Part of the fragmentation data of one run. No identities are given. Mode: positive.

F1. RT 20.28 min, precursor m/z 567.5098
{"mz_array": [133.072, 177.084, 221.207, 223.261, 241.275, 265.166, 283.137, 285.263, 309.219, 327.360, 329.250, 330.323, 353.276, 371.312, 372.317, 373.293, 435.467, 461.278, 479.469, 480.572, 523.544, 524.605], "intensity_array": [36, 33, 19, 3, 7, 22, 9, 52, 13, 10, 47, 10, 11, 100, 15, 4, 6, 4, 36, 10, 27, 8]}

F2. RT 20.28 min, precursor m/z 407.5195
{"mz_array": [149.189, 239.269, 361.422, 363.280, 388.309, 389.449, 391.432], "intensity_array": [1, 1, 100, 1, 1, 1, 3]}

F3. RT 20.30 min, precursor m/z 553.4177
{"mz_array": [133.136, 221.221, 223.122, 227.156, 265.248, 271.208, 272.304, 283.239, 309.252, 315.282, 316.227, 327.319, 353.314, 359.376, 371.265, 372.351, 447.263, 465.400, 466.369, 509.404, 510.544, 535.464], "intensity_array": [29, 17, 3, 5, 18, 26, 4, 9, 9, 34, 5, 7, 6, 3, 100, 16, 4, 22, 6, 19, 5, 4]}

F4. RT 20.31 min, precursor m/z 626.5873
{"mz_array": [283.316, 284.313, 327.328, 368.418, 415.315, 503.281, 565.513, 589.435, 607.452, 608.391, 609.439, 610.507, 611.635, 624.674], "intensity_array": [57, 10, 2, 4, 8, 1, 1, 3, 2, 2, 100, 35, 4, 1]}

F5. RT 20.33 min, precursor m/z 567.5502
{"mz_array": [117.149, 177.220, 221.229, 265.291, 266.184, 283.287, 285.313, 286.356, 309.325, 327.346, 329.191, 330.341, 353.326, 371.297, 372.406, 373.308, 435.490, 479.451, 480.587, 523.484, 524.502, 549.059], "intensity_array": [6, 37, 25, 27, 3, 7, 62, 9, 14, 10, 56, 11, 8, 100, 18, 3, 7, 33, 9, 22, 5, 6]}

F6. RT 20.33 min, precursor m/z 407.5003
{"mz_array": [360.378, 361.365, 362.435, 388.269], "intensity_array": [100, 25, 3, 1]}

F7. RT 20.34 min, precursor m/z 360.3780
{"mz_array": [250.022, 302.206], "intensity_array": [100, 91]}

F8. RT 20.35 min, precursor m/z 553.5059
{"mz_array": [117.145, 133.169, 177.171, 221.208, 227.251, 265.226, 271.246, 272.336, 283.351, 309.320, 315.291, 327.333, 353.369, 359.164, 371.364, 372.346, 421.504, 447.349, 465.414, 466.471, 509.481, 510.473], "intensity_array": [5, 35, 36, 20, 4, 23, 40, 4, 6, 13, 38, 7, 10, 5, 100, 16, 5, 5, 28, 8, 19, 4]}

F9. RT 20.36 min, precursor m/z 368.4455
{"mz_array": [81.043, 123.106, 135.172, 139.166, 153.108, 161.094, 163.196, 171.185, 181.076, 189.138, 193.220, 199.237, 207.184, 213.234, 227.264, 231.243, 253.157, 263.196, 333.392, 334.387, 350.335, 351.363], "intensity_array": [3, 3, 2, 4, 2, 4, 2, 4, 5, 3, 6, 3, 8, 3, 2, 2, 2, 4, 66, 7, 100, 81]}

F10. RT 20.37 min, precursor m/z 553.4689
{"mz_array": [117.081, 133.142, 161.112, 183.191, 221.156, 227.268, 265.188, 271.260, 272.338, 283.300, 309.271, 315.221, 316.274, 327.244, 353.304, 371.279, 372.347, 465.436, 466.488, 509.425, 510.409, 535.286], "intensity_array": [5, 34, 8, 3, 18, 5, 20, 37, 4, 8, 11, 38, 6, 9, 9, 100, 13, 29, 7, 23, 7, 4]}

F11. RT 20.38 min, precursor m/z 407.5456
{"mz_array": [360.350, 361.415, 362.404], "intensity_array": [100, 27, 3]}

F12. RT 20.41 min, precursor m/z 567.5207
{"mz_array": [221.203, 265.186, 283.227, 285.241, 286.307, 309.165, 310.280, 327.348, 329.211, 330.305, 353.357, 371.332, 372.360, 435.437, 461.215, 479.347, 523.394, 524.428, 547.505, 548.422, 549.281, 550.256], "intensity_array": [19, 19, 8, 41, 7, 14, 4, 10, 45, 9, 11, 100, 12, 4, 4, 29, 20, 11, 4, 5, 7, 3]}

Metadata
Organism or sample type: Halococcoides cellulosivorans
MS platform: LTQ XL
Run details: material: archaeal biomass lipid extract; setting: hypersaline lake isolate
Study: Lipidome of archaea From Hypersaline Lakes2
